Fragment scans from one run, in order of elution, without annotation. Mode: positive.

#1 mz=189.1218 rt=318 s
42.0356	38
60.0844	75
69.0370	113
70.0684	575
72.0825	240
84.0835	327
86.0602	75
114.0936	75
128.0801	75
170.1227	999

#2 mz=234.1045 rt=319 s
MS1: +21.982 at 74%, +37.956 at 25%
55.0526	360
70.0660	360
83.0506	540
84.0449	540
101.0596	360
111.0518	360
123.0614	540
151.8667	540
155.0736	999
191.1613	540

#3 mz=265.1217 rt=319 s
56.0508	66
59.0496	66
70.0684	133
81.0444	199
84.0513	66
122.0750	999
142.0197	133
144.0551	199
196.9719	266
223.9834	539

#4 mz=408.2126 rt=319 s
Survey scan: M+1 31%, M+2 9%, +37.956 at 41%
60.0484	287
84.0462	287
98.0616	287
122.0781	431
126.0603	979
138.0583	999
144.0720	719
186.0814	907
204.0903	575
205.1316	431

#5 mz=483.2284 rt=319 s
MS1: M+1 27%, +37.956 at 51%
68.0781	333
116.0701	333
126.0587	999
138.0600	333
141.1334	333
144.0720	666
164.8412	333
200.0827	333
246.0895	666
263.1230	666

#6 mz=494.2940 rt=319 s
70.0695	201
120.0817	401
130.0263	201
136.0724	201
157.1068	201
186.0756	201
231.9401	201
251.1127	201
266.1637	401
494.2946	999

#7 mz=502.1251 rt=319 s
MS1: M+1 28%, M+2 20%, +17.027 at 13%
86.0981	200
140.0220	400
151.0504	200
155.0334	599
183.0248	200
198.0186	200
243.0543	400
258.0617	999
324.0727	400
399.1107	400

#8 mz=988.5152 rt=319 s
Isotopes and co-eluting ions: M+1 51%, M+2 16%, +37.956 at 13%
132.1324	14
155.0264	14
185.0973	14
211.2676	14
211.9627	14
261.0640	14
310.1861	28
502.3163	28
866.7812	28
988.5135	999

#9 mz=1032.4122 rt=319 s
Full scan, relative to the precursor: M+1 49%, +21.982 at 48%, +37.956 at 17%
41.0510	35
53.0401	71
112.9407	35
423.3119	71
428.0759	71
525.4116	106
623.3942	71
711.2575	71
988.5090	500
1032.4115	999

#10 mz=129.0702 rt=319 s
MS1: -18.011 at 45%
42.0347	362
55.0568	108
57.0580	81
58.0699	54
59.0723	54
70.0648	54
72.0825	135
81.0444	54
82.0534	54
83.0609	999

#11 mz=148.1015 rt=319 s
42.0329	65
44.9793	61
46.9968	320
67.0535	256
69.0580	71
74.0066	999
84.0822	637
85.0658	70
88.0257	109
101.9999	74

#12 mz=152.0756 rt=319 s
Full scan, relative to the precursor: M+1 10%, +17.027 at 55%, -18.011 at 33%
56.0498	640
61.0106	320
63.0092	640
74.0115	320
77.0427	320
82.0661	320
84.0835	320
85.0658	320
107.0761	999
134.0700	480

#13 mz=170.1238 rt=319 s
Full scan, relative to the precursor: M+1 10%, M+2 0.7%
55.0547	10
58.0667	8
82.0661	6
83.0750	19
84.0848	37
96.0844	6
100.0773	9
124.0909	7
128.0738	74
170.1227	999

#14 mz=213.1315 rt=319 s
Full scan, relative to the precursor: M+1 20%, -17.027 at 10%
47.9749	20
70.0660	421
81.0748	40
82.0648	59
83.0762	59
84.0835	40
100.0801	40
116.0746	40
128.0770	79
170.1227	999

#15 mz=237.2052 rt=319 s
68.0526	62
70.0648	62
80.0493	124
84.0797	62
102.0964	62
107.0644	62
108.0482	124
120.0416	62
125.0744	999
130.8770	62

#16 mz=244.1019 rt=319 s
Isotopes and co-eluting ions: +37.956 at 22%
82.9994	93
84.0462	140
95.0608	93
101.0101	93
110.0736	999
111.0563	93
114.0951	93
125.0744	93
156.0833	140
198.0958	140

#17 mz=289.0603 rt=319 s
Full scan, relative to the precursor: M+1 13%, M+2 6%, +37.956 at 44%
86.0994	277
88.0375	185
112.0240	370
116.0216	185
124.0424	185
140.0203	938
158.0295	370
168.0122	185
186.0277	999
243.0587	462

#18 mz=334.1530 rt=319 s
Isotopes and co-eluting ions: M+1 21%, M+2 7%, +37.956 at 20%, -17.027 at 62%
40.9619	118
49.9166	118
83.9637	118
115.0548	118
144.0854	470
147.0834	470
159.0966	999
170.0696	353
187.0950	235
317.1302	235

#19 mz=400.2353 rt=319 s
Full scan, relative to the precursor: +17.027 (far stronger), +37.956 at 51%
70.0672	666
72.0813	666
127.0896	666
129.1064	666
155.0929	999
168.0668	666
169.1416	999
212.1101	666
251.1083	666
283.1902	999

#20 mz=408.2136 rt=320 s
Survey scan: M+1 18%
60.0473	114
70.0648	114
98.0602	229
126.0587	999
138.0682	229
144.0686	343
168.0686	229
186.0814	572
204.0883	457
205.1376	229

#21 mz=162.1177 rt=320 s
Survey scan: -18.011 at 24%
43.0051	250
56.0497	250
58.0656	749
60.0800	500
74.0610	250
78.9903	250
84.0448	500
85.0320	749
102.0921	999
103.0457	500

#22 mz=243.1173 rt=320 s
54.0365	370
68.0526	370
70.0319	555
74.0284	370
82.0686	370
85.0787	999
88.0454	370
100.9762	370
110.0765	370
111.0562	370

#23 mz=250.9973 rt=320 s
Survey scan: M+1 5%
59.0539	59
72.0837	88
84.0822	88
144.0533	59
176.8790	59
196.9718	277
216.1303	59
223.9812	999
224.9771	59
250.9946	88

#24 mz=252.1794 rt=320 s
82.0381	200
88.0309	200
98.0685	200
101.0638	599
104.0998	200
217.1211	400
223.9854	799
234.1649	400
247.8385	400
252.1783	999

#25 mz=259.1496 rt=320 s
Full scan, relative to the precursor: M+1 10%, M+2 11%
60.0549	289
70.0660	999
72.0849	79
85.0282	118
112.0879	118
116.0731	541
130.0983	358
158.1071	158
175.1227	844
201.1117	118

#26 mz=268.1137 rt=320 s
43.0291	82
47.0449	82
58.0634	82
60.0549	164
70.0648	164
136.0674	882
196.9698	246
223.9875	999
250.9946	410
251.9998	164

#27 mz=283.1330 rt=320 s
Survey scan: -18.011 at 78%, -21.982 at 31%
70.0648	294
81.0469	294
98.9794	147
102.0921	147
106.9161	147
107.0527	147
118.0009	147
122.0765	442
144.0550	999
207.0623	294

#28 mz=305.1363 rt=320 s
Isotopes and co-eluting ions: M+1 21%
110.0735	657
112.0968	405
150.0571	999
200.0866	376
214.1062	376
226.1105	376
232.1134	646
243.1287	494
261.1479	394
270.0987	836

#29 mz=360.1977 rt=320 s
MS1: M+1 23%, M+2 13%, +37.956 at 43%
72.0825	472
86.0954	999
110.0278	283
130.0518	189
132.1049	189
147.0833	189
150.0605	189
183.1179	378
201.1336	283
244.1048	283

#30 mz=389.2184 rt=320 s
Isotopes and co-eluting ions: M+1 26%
70.0660	845
72.0872	92
86.0993	137
101.0638	92
129.0569	137
130.0599	137
169.1379	999
187.1141	92
193.0936	92
197.1355	137

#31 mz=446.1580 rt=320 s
66.0309	500
151.0555	500
168.0795	500
169.1361	999
175.0074	500
187.0968	500
197.1178	500
214.1288	500
222.0776	500
234.8191	500

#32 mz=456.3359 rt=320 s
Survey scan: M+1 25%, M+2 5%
70.0672	101
84.0874	50
86.1006	50
129.1032	76
147.1157	76
185.1699	76
213.1613	50
226.1591	76
244.1729	999
357.2701	76

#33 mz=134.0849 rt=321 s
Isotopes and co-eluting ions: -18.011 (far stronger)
41.0429	443
42.0347	148
58.0645	999
59.0345	295
64.9731	443
68.0503	443
70.0672	591
74.0332	443
77.0390	295
88.0783	443

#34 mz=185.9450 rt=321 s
67.0546	999
68.0503	999
69.0334	666
74.0622	333
81.0785	333
84.0835	666
85.0022	666
113.0033	666
126.0965	666
168.1031	666

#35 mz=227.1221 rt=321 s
40.9610	136
42.0347	136
57.0442	136
84.0848	999
84.9996	136
87.0473	136
98.0741	487
109.0790	136
124.0908	205
130.0534	205

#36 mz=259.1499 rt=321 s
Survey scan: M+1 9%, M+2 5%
60.0582	528
70.0660	999
110.0794	120
112.0849	198
116.0745	667
130.0999	220
154.0898	120
158.0983	384
175.1208	863
200.0985	120

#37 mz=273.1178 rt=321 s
48.9689	200
57.0696	200
70.0695	400
71.0008	200
72.9105	200
75.0281	599
116.0776	400
123.0613	799
141.0682	999
175.1171	400

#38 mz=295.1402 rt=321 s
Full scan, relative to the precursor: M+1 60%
84.0422	53
86.0967	106
93.0707	53
98.0615	159
120.0847	999
122.0733	159
146.0947	106
148.0667	106
156.0534	106
174.0624	106

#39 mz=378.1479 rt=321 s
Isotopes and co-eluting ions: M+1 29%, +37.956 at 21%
70.0672	739
71.0493	295
76.0222	872
84.0461	443
120.0862	443
146.0658	999
162.0258	591
174.0624	591
217.1376	443
231.0889	443

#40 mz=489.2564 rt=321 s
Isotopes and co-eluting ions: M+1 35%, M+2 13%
70.0683	599
73.9377	400
83.8813	200
137.9443	200
148.0650	599
183.1521	999
211.1490	799
245.1422	400
279.1017	599
342.2034	400

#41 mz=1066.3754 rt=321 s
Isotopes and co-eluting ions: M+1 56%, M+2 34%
90.0159	13
129.8788	13
183.1502	27
185.9547	13
211.1490	13
229.0596	13
351.7003	13
355.1614	13
362.8916	13
1066.3767	999

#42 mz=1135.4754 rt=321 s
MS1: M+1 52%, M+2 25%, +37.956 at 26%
498.5182	7
854.3344	7
1066.3491	62
1066.5557	11
1067.3911	7
1131.9916	7
1135.4790	999

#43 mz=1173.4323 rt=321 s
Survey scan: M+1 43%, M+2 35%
41.9955	19
160.1992	19
166.0341	19
213.7916	19
283.8668	19
1135.4744	999
1135.5833	37
1136.4264	38
1169.8029	38
1173.4347	837

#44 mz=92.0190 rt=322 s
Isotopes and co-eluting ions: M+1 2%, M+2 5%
40.0434	85
41.0420	85
42.0356	85
42.9646	85
44.0510	999
45.0236	85
46.0583	85
47.0054	85
47.9680	85
63.9857	99

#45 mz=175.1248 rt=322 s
41.0384	24
43.0540	24
58.0688	47
60.0560	147
68.0515	707
70.0672	999
74.0102	47
86.0615	424
116.0776	35
130.1015	59

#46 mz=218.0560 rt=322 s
44.0519	91
56.0508	122
58.9956	175
83.0647	205
84.0474	630
85.0282	999
86.9936	91
90.0585	122
100.0238	226
218.0540	152

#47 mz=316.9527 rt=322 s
70.0672	398
72.9573	133
84.9711	133
100.0772	266
140.0768	266
147.0851	664
147.9778	664
169.9742	266
185.9452	999
245.1599	664

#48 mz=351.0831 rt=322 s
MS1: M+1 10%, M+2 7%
147.0885	333
147.9881	333
182.9772	333
185.9433	333
203.9437	333
217.7697	333
226.0788	333
228.7492	333
241.1649	333
351.0839	999

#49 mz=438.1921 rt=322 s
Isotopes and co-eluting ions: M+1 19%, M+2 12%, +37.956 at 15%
49.0053	60
61.9494	60
131.0732	60
132.0742	60
147.0833	242
148.0582	60
156.9500	60
198.0640	60
367.1582	121
438.1985	999

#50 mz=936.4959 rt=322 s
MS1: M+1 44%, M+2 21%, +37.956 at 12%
44.9190	26
56.9285	26
117.9765	26
211.0654	26
296.1461	26
321.2452	51
361.2284	26
438.2073	51
658.9334	51
936.4895	999

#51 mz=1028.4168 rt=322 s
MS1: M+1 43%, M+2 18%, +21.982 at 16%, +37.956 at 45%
216.0353	10
279.2379	10
328.7215	10
484.0620	10
584.4690	10
606.8450	10
612.2508	10
936.5024	73
1025.2123	19
1028.4097	999

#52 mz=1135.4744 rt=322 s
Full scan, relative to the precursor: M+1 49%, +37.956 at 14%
154.1038	6
210.9388	6
219.8152	6
371.0516	6
601.2667	6
864.9819	13
1028.4006	90
1028.6035	13
1131.8878	13
1135.4841	999

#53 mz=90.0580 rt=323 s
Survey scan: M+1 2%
42.0356	16
44.0520	999
44.9991	13

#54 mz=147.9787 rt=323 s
44.0492	370
46.9968	172
58.0656	230
67.0558	104
68.0527	999
74.0067	792
84.0797	105
86.0629	754
88.0217	120
102.0013	87

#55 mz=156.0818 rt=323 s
56.0508	76
66.0366	32
68.0527	54
81.0457	106
82.0547	195
83.0622	678
85.0801	32
93.0464	483
95.0636	94
110.0736	999

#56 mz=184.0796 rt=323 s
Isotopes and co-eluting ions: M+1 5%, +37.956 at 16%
45.0340	94
60.0811	94
71.0719	353
80.9749	94
82.9994	123
86.0994	967
98.9865	379
104.1099	123
111.0089	75
125.0038	999

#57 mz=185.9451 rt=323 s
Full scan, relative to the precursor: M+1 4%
41.0402	500
56.9689	999
58.0645	500
67.0535	500
85.0062	999
86.0994	999
95.0512	999
98.9851	999
104.1113	999
125.0053	999

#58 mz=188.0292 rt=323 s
40.9610	51
44.0482	51
54.9859	77
56.9657	128
70.0649	128
72.0813	174
81.9961	102
98.9781	999
100.0787	102
139.0509	77

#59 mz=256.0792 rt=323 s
43.0208	333
54.0510	333
97.0040	333
98.9767	999
107.0935	333
114.0231	333
124.0534	666
132.0452	333
142.8331	333
146.1356	333

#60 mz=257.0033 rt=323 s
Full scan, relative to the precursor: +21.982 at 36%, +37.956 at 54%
40.9619	60
55.9814	60
74.0611	60
76.9872	60
81.0293	60
83.0634	60
110.0751	301
119.9523	120
147.9796	999
156.0781	301

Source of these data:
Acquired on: ABI Sciex 6600 TripleTOF
Preparation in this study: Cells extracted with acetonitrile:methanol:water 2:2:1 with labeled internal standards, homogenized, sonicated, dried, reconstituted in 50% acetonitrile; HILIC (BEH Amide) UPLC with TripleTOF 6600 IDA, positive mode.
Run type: pooled QC
Run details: chromatography: Reversed phase; ACQUITY UPLC BEH Amide (100 x 2.1mm,1.7um); material: Breast cancer cells; treatment: quality control; sample source: MCF-7 cell
Study: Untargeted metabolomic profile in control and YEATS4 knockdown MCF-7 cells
